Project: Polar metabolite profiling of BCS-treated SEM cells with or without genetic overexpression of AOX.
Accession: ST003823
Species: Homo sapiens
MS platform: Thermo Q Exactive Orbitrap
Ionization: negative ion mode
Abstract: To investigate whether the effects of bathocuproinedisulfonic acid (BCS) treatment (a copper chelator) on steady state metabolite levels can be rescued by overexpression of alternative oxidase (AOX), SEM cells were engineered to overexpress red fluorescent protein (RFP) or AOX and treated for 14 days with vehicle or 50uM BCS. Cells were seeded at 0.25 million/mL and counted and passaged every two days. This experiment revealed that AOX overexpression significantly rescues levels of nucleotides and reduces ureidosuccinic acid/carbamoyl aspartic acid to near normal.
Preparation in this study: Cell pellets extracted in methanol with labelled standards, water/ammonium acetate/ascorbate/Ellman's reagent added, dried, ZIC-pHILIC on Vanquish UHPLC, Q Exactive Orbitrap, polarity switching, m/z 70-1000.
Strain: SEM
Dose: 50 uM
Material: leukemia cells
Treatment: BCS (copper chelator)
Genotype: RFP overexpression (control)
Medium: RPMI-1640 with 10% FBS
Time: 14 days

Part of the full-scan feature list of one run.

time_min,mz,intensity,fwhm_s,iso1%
11.64,362.084,6.9e4,11,-
11.67,129.019,9.1e5,14,-
11.67,389.985,1.8e5,9,-
11.67,409.099,1.3e5,13,-
11.67,468.958,1.1e5,7,21
11.67,309.964,5.6e4,7,-
11.69,427.054,2.0e5,8,25
11.69,87.009,4.0e5,22,-
11.69,100.988,1.7e5,14,-
11.69,441.050,1.4e5,9,8
11.72,115.076,7.8e5,14,-
11.72,121.029,7.6e5,38,-
11.72,321.008,3.1e5,9,6
11.72,277.018,1.1e5,11,-
11.72,432.985,8.9e4,11,-
11.74,220.940,1.3e6,9,3
11.74,307.011,6.3e5,8,10
11.74,273.006,2.8e5,10,9
11.74,306.015,1.4e5,9,-
11.74,345.058,1.1e5,12,-
11.74,132.995,1.0e5,11,-
11.74,128.968,9.2e4,15,-
11.74,235.027,6.9e4,6,-
11.74,221.939,5.9e4,9,-
11.74,376.894,5.6e4,7,-
11.76,298.917,3.6e5,6,12
11.77,200.965,4.4e5,12,-
11.77,110.970,3.6e5,12,-
11.77,290.947,2.9e5,8,12
11.77,148.955,2.8e5,11,-
11.77,197.911,1.0e5,8,-
11.77,175.033,1.0e5,26,-
11.77,204.980,9.5e4,8,-
11.77,202.941,7.6e4,12,-
11.77,144.945,7.4e4,11,-
11.77,617.956,6.8e4,12,36
11.77,200.953,6.8e4,11,-
11.77,259.007,6.2e4,10,-
11.77,186.965,5.6e4,9,-
11.79,402.926,6.3e4,8,36
11.80,210.972,1.0e6,14,-
11.80,287.953,3.7e5,12,-
11.80,270.939,3.5e5,12,-
11.80,366.927,2.4e5,13,28
11.80,209.976,2.3e5,12,-
11.80,312.943,1.2e5,10,9
11.80,348.917,1.0e5,13,18
11.80,306.926,9.2e4,8,-
11.80,269.942,8.2e4,13,-
11.80,614.151,8.1e4,11,30
11.80,201.040,6.8e4,14,-
11.80,589.079,5.9e4,9,-
11.80,271.939,5.7e4,4,-
11.80,424.920,5.7e4,11,-
11.82,611.148,2.2e5,13,25
11.82,289.949,1.5e5,13,-
11.82,278.998,6.7e4,24,-
11.82,123.999,1.0e6,14,-
11.82,198.954,8.3e4,25,-
11.82,365.931,7.7e4,11,-
11.82,272.009,7.5e4,9,-
11.82,100.040,5.6e4,49,-
11.84,246.062,8.3e4,8,-
11.85,129.019,8.9e5,8,-
11.85,106.996,6.5e5,99,-
11.85,588.076,2.5e5,11,-
11.85,204.999,1.8e5,17,-
11.85,215.056,6.5e4,14,-
11.85,278.016,6.4e4,5,-
11.85,167.037,6.2e4,8,-
11.87,265.020,5.5e5,23,11
11.87,112.988,3.7e5,6,-
11.87,617.155,1.9e5,10,-
11.87,116.983,9.4e4,32,-
11.87,99.045,8.3e4,106,-
11.90,151.994,2.8e5,64,-
11.90,197.915,1.4e5,8,-
11.90,281.015,1.3e5,24,-
11.90,452.082,1.1e5,10,31
11.90,175.018,8.3e4,6,-
11.90,208.938,7.2e4,11,-
11.92,409.043,3.8e5,15,-
11.92,408.046,8.7e4,14,-
11.92,398.967,7.5e4,11,-
11.92,153.092,6.2e4,34,-
11.94,272.041,8.1e4,11,-
11.95,216.909,3.0e5,9,-
11.95,391.033,2.0e5,11,-
11.95,138.971,2.0e5,11,-
11.95,197.911,1.4e5,5,-
11.95,261.073,1.1e5,10,-
11.95,247.057,5.7e4,12,-
11.97,492.932,5.7e4,6,-
11.97,112.988,2.9e5,6,-
11.97,194.928,2.3e5,9,-
11.97,118.942,1.6e5,15,-
11.97,272.992,1.4e5,8,-
11.97,137.036,9.7e4,37,-
11.97,93.019,8.5e4,28,-
11.97,98.956,7.2e4,9,-
